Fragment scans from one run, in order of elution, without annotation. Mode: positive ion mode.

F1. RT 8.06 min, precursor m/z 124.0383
[83.0538,4%]
[99.9457,2%]
[124.0389,100%]

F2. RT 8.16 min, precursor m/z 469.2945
[75.0435,4%]
[81.0693,5%]
[97.0991,8%]
[98.9833,22%]
[139.0278,5%]
[152.0334,5%]
[155.0104,100%]
[156.0144,5%]
[173.0213,28%]
[189.1612,5%]
[229.0481,45%]
[230.0466,10%]
[297.2824,7%]
[299.2968,4%]
[334.9858,3%]
[395.2064,4%]
[395.2644,19%]
[396.2542,4%]
[421.2777,5%]
[467.2335,6%]
[467.3243,3%]
[469.2919,75%]

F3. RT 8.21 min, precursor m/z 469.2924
[81.9632,3%]
[85.0997,7%]
[97.0998,3%]
[98.9821,30%]
[155.0095,100%]
[156.0158,3%]
[157.0135,3%]
[173.0210,22%]
[229.0472,46%]
[230.0514,5%]
[239.2403,4%]
[297.2790,7%]
[298.2826,3%]
[395.2548,16%]
[396.2629,4%]
[427.2615,4%]
[428.2304,5%]
[449.3794,3%]
[466.3167,3%]
[467.3392,4%]
[469.2922,69%]

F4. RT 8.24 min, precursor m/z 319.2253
[81.0680,8%]
[97.0886,11%]
[154.9448,8%]
[165.1229,8%]
[185.0507,15%]
[194.0763,11%]
[201.1256,10%]
[210.1286,11%]
[211.0813,10%]
[218.1281,12%]
[242.1405,9%]
[257.1174,8%]
[274.0641,10%]
[274.1281,11%]
[278.1163,13%]
[295.1578,44%]
[300.1774,9%]
[305.1545,9%]
[316.7144,9%]
[317.1419,8%]
[317.2084,9%]
[319.2225,100%]

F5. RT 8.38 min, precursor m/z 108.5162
[87.0128,11%]
[89.5060,7%]
[97.5159,22%]
[98.5101,100%]
[99.9481,7%]

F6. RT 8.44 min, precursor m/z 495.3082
[81.0646,5%]
[83.0823,13%]
[95.0818,8%]
[98.9818,17%]
[109.0997,4%]
[116.0696,11%]
[122.0280,8%]
[155.0108,100%]
[164.0373,11%]
[173.0213,32%]
[229.0474,43%]
[245.0416,7%]
[247.0597,11%]
[313.2774,5%]
[327.2932,19%]
[348.2464,5%]
[421.2629,5%]
[459.3793,5%]
[481.2982,5%]
[493.3169,6%]
[493.3825,6%]
[495.3111,71%]

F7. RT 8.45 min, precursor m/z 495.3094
[95.0837,12%]
[98.9820,19%]
[109.0969,4%]
[133.0879,5%]
[155.0100,100%]
[159.0774,6%]
[171.0064,7%]
[173.0198,27%]
[189.1673,6%]
[215.1747,7%]
[229.0464,71%]
[247.0570,21%]
[316.1747,4%]
[323.2935,5%]
[327.2873,23%]
[330.2610,4%]
[456.3529,5%]
[463.2985,4%]
[481.3703,5%]
[493.3387,4%]
[493.3816,7%]
[495.3136,64%]

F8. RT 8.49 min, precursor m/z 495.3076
[81.0674,10%]
[83.0835,8%]
[98.9805,53%]
[109.1024,16%]
[111.1139,8%]
[123.1140,11%]
[137.1297,9%]
[155.0086,99%]
[163.1498,9%]
[173.0191,62%]
[184.0735,7%]
[229.0457,62%]
[230.0534,14%]
[247.0561,34%]
[305.2857,16%]
[317.2482,8%]
[327.2888,28%]
[328.2982,11%]
[453.2607,9%]
[475.3841,14%]
[493.3511,8%]
[495.3102,100%]

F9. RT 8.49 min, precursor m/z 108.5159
[86.9994,36%]
[87.0956,12%]
[96.0076,100%]
[98.0127,32%]
[99.0103,37%]

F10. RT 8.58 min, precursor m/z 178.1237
[119.0491,21%]
[121.0984,5%]
[130.9822,8%]
[131.0011,12%]
[131.9736,7%]
[178.1236,100%]

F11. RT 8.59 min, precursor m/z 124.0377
[113.9640,5%]
[124.0370,100%]

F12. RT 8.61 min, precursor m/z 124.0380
[78.0323,4%]
[83.0573,3%]
[95.0472,5%]
[99.9455,3%]
[113.9609,3%]
[124.0380,100%]

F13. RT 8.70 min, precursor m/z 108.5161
[87.0030,100%]
[88.0010,37%]
[95.0091,39%]
[101.9469,32%]

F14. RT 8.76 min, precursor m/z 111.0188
[77.9993,40%]
[87.0016,100%]
[87.9935,28%]
[96.0072,40%]
[99.0102,39%]
[99.9480,13%]
[100.0125,32%]
[106.0123,44%]

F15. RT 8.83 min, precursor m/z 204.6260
[94.0715,11%]
[95.0838,20%]
[109.0954,8%]
[110.1264,4%]
[121.0840,8%]
[132.0018,6%]
[135.1157,10%]
[136.1197,9%]
[140.9852,5%]
[149.0105,43%]
[167.0207,16%]
[177.1354,7%]
[193.1171,100%]
[200.8332,4%]
[201.9938,10%]
[202.9692,5%]
[203.0969,10%]

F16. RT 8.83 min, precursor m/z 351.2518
[95.0805,5%]
[109.0957,6%]
[111.0797,8%]
[129.1027,8%]
[157.1208,5%]
[158.9931,5%]
[184.0720,11%]
[193.1203,5%]
[197.1161,6%]
[203.1263,6%]
[246.8904,6%]
[256.0084,5%]
[257.0727,7%]
[263.2315,6%]
[265.2696,7%]
[298.0988,5%]
[322.1848,7%]
[322.6779,5%]
[333.2191,8%]
[348.7481,8%]
[349.2772,17%]
[351.2530,100%]

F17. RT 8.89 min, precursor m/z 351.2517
[81.0658,4%]
[95.0896,10%]
[112.0284,5%]
[124.9990,5%]
[150.0793,5%]
[184.0738,11%]
[209.0034,7%]
[213.1613,5%]
[234.8730,5%]
[251.0024,5%]
[287.1559,5%]
[299.1450,5%]
[315.1864,6%]
[319.1813,5%]
[320.0785,5%]
[322.6962,7%]
[331.1855,4%]
[343.2847,7%]
[348.7468,8%]
[349.2470,24%]
[349.7171,5%]
[351.2517,100%]

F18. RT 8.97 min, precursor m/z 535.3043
[95.0877,12%]
[110.1125,6%]
[161.1161,6%]
[167.1141,7%]
[184.0719,27%]
[195.0028,43%]
[254.1169,6%]
[294.1470,6%]
[321.2553,7%]
[341.3087,35%]
[386.7575,11%]
[410.7589,25%]
[411.2078,6%]
[459.1537,8%]
[461.2688,9%]
[493.3820,6%]
[515.9882,7%]
[517.4241,8%]
[532.3297,8%]
[532.3704,14%]
[533.3704,32%]
[535.3001,100%]

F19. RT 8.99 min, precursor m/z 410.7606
[80.9670,10%]
[86.0951,14%]
[129.9723,10%]
[135.1214,22%]
[153.0034,10%]
[173.0932,16%]
[175.1078,12%]
[205.1011,10%]
[269.1988,12%]
[272.8652,10%]
[277.2183,12%]
[337.2039,15%]
[343.1938,100%]
[344.1993,14%]
[357.2355,11%]
[361.2098,28%]
[362.2098,10%]
[367.3081,16%]
[395.3139,10%]
[395.3410,11%]
[409.2498,16%]
[410.7636,35%]

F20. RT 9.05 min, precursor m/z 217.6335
[83.0833,9%]
[86.9731,7%]
[95.0797,9%]
[123.1140,8%]
[130.9993,100%]
[132.0026,5%]
[138.1283,6%]
[148.9806,6%]
[149.0125,69%]
[149.1369,8%]
[161.1292,7%]
[167.0257,12%]
[169.0253,6%]
[179.1427,7%]
[197.0839,11%]
[197.1184,72%]
[206.1245,79%]
[215.1295,15%]

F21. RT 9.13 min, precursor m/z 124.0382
[80.0474,7%]
[96.0393,4%]
[113.9648,5%]
[124.0374,100%]

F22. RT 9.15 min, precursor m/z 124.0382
[97.9858,6%]
[113.9671,3%]
[122.0173,6%]
[124.0386,100%]

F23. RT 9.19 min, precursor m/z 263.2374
[81.0679,21%]
[93.0673,5%]
[95.0827,7%]
[119.0862,7%]
[121.1009,5%]
[122.1048,5%]
[123.1185,19%]
[131.0026,6%]
[141.1280,5%]
[149.1299,6%]
[150.1317,7%]
[161.1329,11%]
[166.1690,6%]
[166.8324,5%]
[175.1498,6%]
[197.1860,5%]
[206.1202,7%]
[207.0483,5%]
[243.1453,26%]
[245.1485,9%]
[245.2274,23%]
[263.2398,100%]

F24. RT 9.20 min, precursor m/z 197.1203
[81.0667,31%]
[84.0852,8%]
[93.0668,5%]
[95.0794,15%]
[100.9864,9%]
[109.1026,15%]
[116.9848,16%]
[123.1136,12%]
[131.0006,100%]
[131.0740,14%]
[137.1296,7%]
[139.0851,8%]
[147.1178,8%]
[149.0118,62%]
[150.9619,7%]
[151.0126,6%]
[161.1366,6%]
[163.1463,7%]
[167.0235,36%]
[169.0295,6%]
[176.1494,8%]
[197.1193,83%]

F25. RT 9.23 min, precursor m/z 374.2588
[81.0672,5%]
[95.0841,4%]
[106.0265,2%]
[109.0993,3%]
[131.0000,6%]
[149.0106,10%]
[151.1486,2%]
[155.1310,2%]
[197.1188,4%]
[206.1238,5%]
[227.0966,2%]
[245.2274,2%]
[263.2350,6%]
[319.1943,15%]
[320.1945,2%]
[337.2046,34%]
[337.2772,3%]
[338.2111,4%]
[339.2074,2%]
[355.2138,5%]
[355.2802,2%]
[374.2583,100%]

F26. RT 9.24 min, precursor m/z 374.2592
[81.0674,3%]
[95.0863,3%]
[109.1012,3%]
[121.1017,4%]
[123.1153,3%]
[130.9999,9%]
[147.1173,2%]
[149.0106,7%]
[161.1305,2%]
[163.1512,2%]
[167.0238,3%]
[179.1789,2%]
[189.1645,2%]
[197.1190,6%]
[206.1284,2%]
[245.2240,4%]
[263.2355,15%]
[264.2406,3%]
[319.1968,4%]
[337.2051,24%]
[337.2724,3%]
[374.2582,100%]

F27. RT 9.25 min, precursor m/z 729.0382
[184.0748,17%]
[337.2042,4%]
[374.2589,24%]
[374.7585,11%]
[377.2669,100%]
[378.2715,21%]
[551.3967,10%]
[551.8994,5%]
[552.4000,4%]

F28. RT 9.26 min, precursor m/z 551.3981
[83.0827,4%]
[131.0031,12%]
[149.0124,6%]
[149.1329,5%]
[173.1325,5%]
[184.0714,10%]
[197.1219,11%]
[243.1404,12%]
[319.1956,21%]
[337.2068,29%]
[338.2038,6%]
[343.1922,8%]
[374.2161,4%]
[374.2582,100%]
[374.7603,52%]
[375.2594,19%]
[375.7711,4%]
[410.7639,16%]
[478.3190,13%]
[548.3644,6%]
[549.3987,4%]
[551.3997,33%]

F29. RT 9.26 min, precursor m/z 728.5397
[184.0733,14%]
[337.2002,4%]
[374.2590,15%]
[374.7603,9%]
[377.2669,100%]
[378.2704,16%]
[478.3294,4%]
[551.3999,9%]
[551.8978,5%]
[726.5483,4%]

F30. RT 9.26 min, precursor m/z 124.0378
[78.0224,7%]
[107.0580,6%]
[114.9610,6%]
[124.0387,100%]

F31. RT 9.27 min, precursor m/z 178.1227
[79.0517,3%]
[119.0466,4%]
[145.0241,6%]
[152.0828,7%]
[178.1243,100%]

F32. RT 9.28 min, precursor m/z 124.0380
[74.9894,5%]
[80.0443,6%]
[124.0379,100%]

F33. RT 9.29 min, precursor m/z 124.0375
[123.0512,20%]
[124.0385,100%]
[124.0871,56%]

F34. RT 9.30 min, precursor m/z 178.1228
[114.0881,5%]
[119.0502,25%]
[120.0796,5%]
[124.0844,5%]
[149.0109,5%]
[160.1086,7%]
[161.0229,5%]
[168.1043,9%]
[178.1242,100%]

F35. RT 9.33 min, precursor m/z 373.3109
[81.0683,13%]
[95.0838,17%]
[102.0907,11%]
[108.0686,13%]
[109.0999,15%]
[121.0997,19%]
[123.1159,24%]
[135.1184,17%]
[145.1052,11%]
[163.1489,11%]
[199.0631,12%]
[217.1933,13%]
[223.1736,14%]
[235.1585,11%]
[264.1544,19%]
[278.1696,12%]
[288.6807,10%]
[332.1473,11%]
[337.2778,21%]
[340.2681,10%]
[371.2858,20%]
[373.3136,100%]

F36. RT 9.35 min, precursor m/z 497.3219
[97.1012,9%]
[98.9840,28%]
[125.0628,6%]
[140.0674,10%]
[155.0100,100%]
[173.0162,13%]
[175.1450,5%]
[184.0762,14%]
[200.0262,5%]
[203.1812,6%]
[203.2275,5%]
[229.0526,23%]
[230.0486,10%]
[248.2389,8%]
[267.2088,5%]
[313.2741,5%]
[325.2108,5%]
[399.3349,5%]
[423.2829,27%]
[495.2663,6%]
[495.3460,12%]
[497.3255,59%]

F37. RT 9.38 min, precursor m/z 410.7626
[86.0953,7%]
[121.1036,10%]
[124.9988,10%]
[150.0561,6%]
[153.1672,8%]
[154.9943,6%]
[179.1647,8%]
[208.9327,8%]
[239.2412,9%]
[261.2090,6%]
[310.1790,10%]
[313.2079,8%]
[331.2249,11%]
[343.1952,100%]
[344.1991,18%]
[345.7755,7%]
[361.2027,41%]
[362.2083,15%]
[362.2683,12%]
[380.1899,7%]
[408.2643,6%]
[410.7623,16%]

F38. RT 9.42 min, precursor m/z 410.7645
[84.0767,7%]
[86.0926,13%]
[104.0524,14%]
[133.0329,12%]
[150.0592,62%]
[151.0553,7%]
[151.0720,9%]
[163.0192,9%]
[188.9954,7%]
[233.1884,12%]
[265.2524,8%]
[317.1844,9%]
[319.0783,7%]
[321.2087,11%]
[343.1926,100%]
[344.2003,8%]
[347.1881,7%]
[361.2025,35%]
[364.2076,8%]
[365.2558,7%]
[393.2807,9%]
[410.7688,39%]

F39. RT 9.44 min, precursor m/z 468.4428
[123.1160,7%]
[171.1133,4%]
[271.0779,3%]
[295.1738,4%]
[302.1210,4%]
[311.2967,26%]
[312.2997,5%]
[322.6636,4%]
[328.3231,10%]
[343.1895,7%]
[351.2488,5%]
[368.2784,4%]
[368.3535,28%]
[369.3559,12%]
[401.3078,5%]
[413.3365,6%]
[431.3543,5%]
[437.2437,4%]
[447.3466,5%]
[448.3471,8%]
[449.3665,8%]
[468.4435,100%]

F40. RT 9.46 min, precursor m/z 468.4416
[90.0541,3%]
[202.0549,3%]
[285.0273,3%]
[290.2356,3%]
[311.2952,8%]
[312.3063,3%]
[313.2814,4%]
[328.3171,11%]
[331.2380,3%]
[366.2800,4%]
[368.3531,33%]
[369.3552,15%]
[384.2755,5%]
[412.3836,3%]
[413.3444,3%]
[427.1653,3%]
[431.3565,3%]
[449.3631,4%]
[449.3893,6%]
[450.3744,4%]
[466.3631,4%]
[468.4433,100%]

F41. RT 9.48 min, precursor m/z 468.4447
[83.0852,8%]
[95.0811,6%]
[107.0875,5%]
[136.0483,5%]
[140.0687,11%]
[145.1067,5%]
[311.2949,20%]
[328.3177,10%]
[333.2795,7%]
[339.2842,6%]
[368.3517,32%]
[379.1846,8%]
[413.3452,5%]
[431.3553,10%]
[432.3542,6%]
[444.7654,5%]
[449.3553,5%]
[450.3568,9%]
[464.2049,6%]
[465.3047,7%]
[466.3732,8%]
[468.4411,100%]

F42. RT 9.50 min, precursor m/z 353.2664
[149.0092,10%]
[154.9996,8%]
[183.8389,10%]
[184.0704,38%]
[201.0036,7%]
[217.1225,7%]
[221.1961,8%]
[256.2645,14%]
[258.0361,7%]
[264.2696,9%]
[283.1008,7%]
[285.8336,7%]
[290.0355,7%]
[299.2475,10%]
[331.2086,8%]
[335.1271,7%]
[338.3504,12%]
[351.1799,8%]
[351.2112,12%]
[351.2617,14%]
[351.2956,11%]
[353.2708,100%]

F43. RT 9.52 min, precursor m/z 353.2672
[81.0680,14%]
[87.0996,12%]
[112.0339,20%]
[133.0982,11%]
[137.1093,17%]
[184.0764,19%]
[185.0788,10%]
[198.9914,10%]
[232.1454,14%]
[235.0791,17%]
[264.2435,12%]
[265.3006,10%]
[289.1455,14%]
[309.1036,11%]
[325.1046,13%]
[329.1608,11%]
[331.2204,12%]
[332.3157,11%]
[343.2831,13%]
[351.2545,16%]
[351.2943,15%]
[353.2660,100%]

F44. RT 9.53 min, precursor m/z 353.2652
[159.1202,40%]
[165.1641,37%]
[176.9825,32%]
[177.0628,65%]
[179.0116,35%]
[182.0704,33%]
[201.0168,39%]
[203.0229,37%]
[205.1615,32%]
[215.1758,35%]
[270.0913,46%]
[270.8127,39%]
[311.1526,100%]
[311.2113,64%]
[313.1648,37%]
[313.7444,36%]
[329.1626,79%]
[329.1974,53%]
[331.1541,49%]
[332.2633,37%]
[339.2965,40%]
[343.7959,40%]

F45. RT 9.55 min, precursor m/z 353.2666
[90.0503,7%]
[113.0789,7%]
[117.0706,7%]
[125.0942,7%]
[142.9986,11%]
[148.0063,8%]
[150.9815,8%]
[161.1305,10%]
[169.0384,8%]
[176.9869,7%]
[184.0713,16%]
[186.9742,7%]
[213.0093,7%]
[239.2410,21%]
[264.2787,10%]
[281.0888,8%]
[311.1451,11%]
[329.1597,18%]
[329.6957,9%]
[330.7397,10%]
[331.1478,11%]
[353.2652,100%]

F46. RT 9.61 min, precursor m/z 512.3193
[106.0637,67%]
[107.0687,5%]
[142.0257,100%]
[161.1301,6%]
[163.1472,5%]
[205.1953,4%]
[237.2215,10%]
[255.2332,7%]
[262.1501,5%]
[350.2605,20%]
[350.7737,10%]
[369.3510,17%]
[395.7681,8%]
[473.2978,7%]
[477.1112,5%]
[491.3731,5%]
[494.3018,7%]
[495.3429,5%]
[509.2843,49%]
[510.2882,27%]
[510.3793,9%]
[512.3178,39%]

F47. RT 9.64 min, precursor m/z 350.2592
[95.0828,15%]
[109.1059,8%]
[131.0036,12%]
[149.0128,8%]
[223.0496,19%]
[231.1488,11%]
[239.1379,8%]
[239.2335,9%]
[240.2363,8%]
[264.2719,9%]
[295.1974,16%]
[307.1855,13%]
[313.2023,14%]
[313.2740,15%]
[314.2183,8%]
[327.7493,7%]
[331.2163,38%]
[331.2786,10%]
[334.2934,6%]
[343.2826,9%]
[348.2567,7%]
[350.2578,100%]

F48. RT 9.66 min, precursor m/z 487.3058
[81.0677,20%]
[121.1030,12%]
[151.0772,12%]
[161.1344,16%]
[169.0830,12%]
[181.0923,11%]
[191.0687,12%]
[197.0820,100%]
[198.0860,16%]
[209.0804,11%]
[231.0992,19%]
[237.1152,24%]
[284.1388,10%]
[291.2371,19%]
[305.1754,10%]
[431.3517,10%]
[456.9725,11%]
[469.2881,18%]
[484.3763,20%]
[485.3226,54%]
[485.3629,22%]
[487.3128,82%]

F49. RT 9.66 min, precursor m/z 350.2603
[80.0579,7%]
[85.1006,20%]
[91.0127,7%]
[109.1022,8%]
[119.0862,12%]
[130.9798,7%]
[167.0347,8%]
[231.1438,17%]
[240.1448,8%]
[247.1684,8%]
[267.1276,8%]
[274.3057,7%]
[308.2401,9%]
[313.2096,20%]
[313.2721,24%]
[314.2130,8%]
[331.2118,32%]
[331.2526,10%]
[331.2872,21%]
[337.2135,8%]
[348.2624,10%]
[350.2583,100%]

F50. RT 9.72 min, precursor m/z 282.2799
[86.0572,9%]
[89.0577,12%]
[97.0986,11%]
[100.0711,13%]
[111.1143,10%]
[121.0988,13%]
[135.1150,10%]
[149.1322,10%]
[163.1495,15%]
[205.1967,7%]
[243.2076,10%]
[243.2289,10%]
[247.2501,14%]
[257.2448,9%]
[261.2467,20%]
[263.2256,10%]
[264.2824,10%]
[265.2456,8%]
[266.2520,12%]
[282.2806,100%]

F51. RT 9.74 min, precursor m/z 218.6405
[81.0642,7%]
[97.0982,6%]
[109.1002,6%]
[112.9880,6%]
[131.0001,32%]
[137.0125,13%]
[149.0125,18%]
[153.1320,11%]
[155.0105,5%]
[195.0308,4%]
[203.1098,8%]
[207.1344,100%]
[217.1011,15%]

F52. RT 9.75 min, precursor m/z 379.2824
[79.0528,1%]
[83.0834,1%]
[131.0017,2%]
[134.9921,1%]
[137.0943,1%]
[149.0131,2%]
[149.1296,1%]
[221.1269,1%]
[223.0553,1%]
[225.0516,1%]
[244.1522,2%]
[321.2069,2%]
[330.3934,1%]
[339.2199,5%]
[340.2247,1%]
[340.2522,1%]
[376.7735,14%]
[377.2714,4%]
[377.3043,1%]
[377.7473,1%]
[377.7768,2%]
[379.2826,100%]

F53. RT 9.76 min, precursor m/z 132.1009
[86.0943,100%]
[87.0834,3%]
[119.0000,3%]
[132.1007,79%]

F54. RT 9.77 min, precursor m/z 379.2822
[85.0984,2%]
[92.9893,1%]
[95.0829,2%]
[112.0269,4%]
[120.0895,1%]
[130.9977,1%]
[131.9975,2%]
[135.0306,1%]
[153.0880,1%]
[185.0336,1%]
[243.2081,1%]
[244.1097,2%]
[322.2088,1%]
[323.3548,1%]
[343.1883,1%]
[343.2744,1%]
[359.9807,2%]
[376.7773,11%]
[377.2711,15%]
[377.3433,1%]
[377.7795,4%]
[379.2830,100%]

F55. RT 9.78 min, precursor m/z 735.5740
[184.0733,30%]
[376.2728,3%]
[379.2827,100%]
[380.2860,25%]
[735.5732,5%]

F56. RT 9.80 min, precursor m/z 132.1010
[86.0941,100%]
[87.0965,8%]
[132.0999,73%]

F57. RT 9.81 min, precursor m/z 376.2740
[83.0827,9%]
[112.0277,36%]
[121.0345,13%]
[121.0978,7%]
[131.0813,7%]
[137.1338,9%]
[149.0116,13%]
[153.1264,8%]
[205.0398,5%]
[224.0553,15%]
[244.1491,21%]
[247.2409,9%]
[265.2505,8%]
[311.1950,5%]
[321.2177,9%]
[323.2404,6%]
[339.2228,30%]
[339.2961,9%]
[340.2288,7%]
[340.6900,5%]
[357.2350,8%]
[376.2762,100%]

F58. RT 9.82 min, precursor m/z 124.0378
[96.0435,6%]
[114.0196,6%]
[124.0382,100%]

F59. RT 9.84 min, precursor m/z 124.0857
[84.0403,7%]
[96.9323,7%]
[124.0861,100%]

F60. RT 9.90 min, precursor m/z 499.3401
[83.0818,1%]
[116.0630,1%]
[122.9733,1%]
[130.0648,1%]
[140.0671,18%]
[141.0706,2%]
[206.1412,1%]
[215.1850,2%]
[233.1163,2%]
[288.1651,1%]
[338.2369,1%]
[368.2594,1%]
[390.3506,1%]
[467.3889,2%]
[481.3350,1%]
[493.5861,1%]
[496.3335,2%]
[496.4189,3%]
[497.2452,1%]
[497.2773,2%]
[497.3661,3%]
[499.3420,100%]

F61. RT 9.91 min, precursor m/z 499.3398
[95.0819,1%]
[106.0609,1%]
[135.0797,1%]
[140.0685,13%]
[149.1344,1%]
[163.1155,1%]
[175.1460,1%]
[177.1285,1%]
[186.1476,1%]
[279.1624,1%]
[314.2201,1%]
[332.9845,1%]
[359.2460,1%]
[433.9786,1%]
[438.2327,1%]
[459.2651,2%]
[479.3237,1%]
[481.2857,1%]
[497.2511,3%]
[497.3619,4%]
[497.4222,2%]
[499.3394,100%]

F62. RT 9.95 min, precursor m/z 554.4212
[202.0815,5%]
[223.0515,6%]
[244.1539,14%]
[321.2133,16%]
[339.2215,25%]
[340.2240,7%]
[343.1970,9%]
[357.2366,10%]
[358.2510,4%]
[376.2219,6%]
[376.2747,100%]
[376.6899,5%]
[376.7782,38%]
[377.2802,8%]
[395.2522,5%]
[402.3514,5%]
[410.7667,10%]
[411.2605,4%]
[415.2734,6%]
[478.3323,5%]
[541.4362,4%]
[554.4206,25%]

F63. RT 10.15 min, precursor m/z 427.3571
[83.0810,8%]
[165.0900,100%]
[166.0949,4%]
[172.0823,5%]
[176.0780,4%]
[177.0879,6%]
[187.1098,4%]
[191.1066,5%]
[204.1180,5%]
[205.1201,18%]
[206.1266,5%]
[215.1455,4%]
[219.1337,5%]
[231.2124,6%]
[311.1397,5%]
[346.2753,5%]
[399.3321,9%]
[414.3413,4%]
[425.2510,4%]
[425.2863,32%]
[425.3252,7%]
[427.3586,78%]

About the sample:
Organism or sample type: Mus musculus
Mass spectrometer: maXis
Preparation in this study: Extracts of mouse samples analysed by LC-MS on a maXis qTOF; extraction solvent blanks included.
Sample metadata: genotype: Iga knockout; model: MUP-uPA
Dataset: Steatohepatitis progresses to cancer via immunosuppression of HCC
